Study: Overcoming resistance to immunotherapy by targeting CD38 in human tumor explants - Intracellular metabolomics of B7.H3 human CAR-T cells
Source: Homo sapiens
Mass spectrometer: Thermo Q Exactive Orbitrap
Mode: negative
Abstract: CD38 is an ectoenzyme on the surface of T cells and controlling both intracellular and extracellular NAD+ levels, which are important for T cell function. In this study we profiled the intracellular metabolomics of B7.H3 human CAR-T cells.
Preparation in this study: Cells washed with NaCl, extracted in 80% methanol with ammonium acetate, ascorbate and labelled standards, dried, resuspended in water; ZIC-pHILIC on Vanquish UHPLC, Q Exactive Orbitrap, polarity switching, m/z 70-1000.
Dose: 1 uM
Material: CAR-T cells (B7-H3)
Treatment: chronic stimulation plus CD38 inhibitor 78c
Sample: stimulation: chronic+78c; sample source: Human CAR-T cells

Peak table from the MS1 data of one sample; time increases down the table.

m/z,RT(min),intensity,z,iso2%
313.019,11.34,2.6e5,-,-
221.030,11.34,2.6e5,-,-
742.069,11.34,2.1e5,-,-
425.037,11.36,6.4e5,-,-
333.057,11.36,2.4e5,-,-
157.033,11.36,2.3e5,-,-
135.047,11.36,1.8e5,-,-
96.977,11.38,7.8e5,-,-
387.969,11.38,7.6e5,-,-
145.014,11.38,4.0e5,-,-
179.019,11.38,3.5e5,-,-
256.045,11.38,1.6e5,-,-
492.939,11.38,1.6e5,-,-
259.022,11.40,9.3e5,-,-
238.007,11.40,5.7e5,-,-
267.035,11.40,4.4e5,-,-
247.045,11.40,2.6e5,-,-
177.004,11.40,2.5e5,-,-
362.996,11.40,2.0e5,-,-
135.072,11.40,1.9e5,-,-
121.040,11.40,1.6e5,-,-
76.970,11.42,1.4e6,-,-
206.988,11.42,4.0e5,-,-
509.058,11.42,2.1e5,-,-
250.978,11.42,1.8e5,-,-
293.051,11.44,5.3e5,1,-
429.087,11.44,3.9e5,-,-
154.975,11.44,2.2e5,-,-
135.945,11.44,2.1e5,-,-
249.061,11.44,2.0e5,-,-
290.970,11.44,1.8e5,-,-
255.014,11.44,1.8e5,-,-
94.977,11.44,1.7e5,-,-
201.051,11.46,1.3e6,1,-
466.942,11.46,5.8e5,1,-
389.966,11.46,4.8e5,-,-
432.091,11.46,4.3e5,-,-
402.010,11.46,3.8e5,-,-
363.037,11.46,3.8e5,-,-
194.996,11.46,2.7e5,-,-
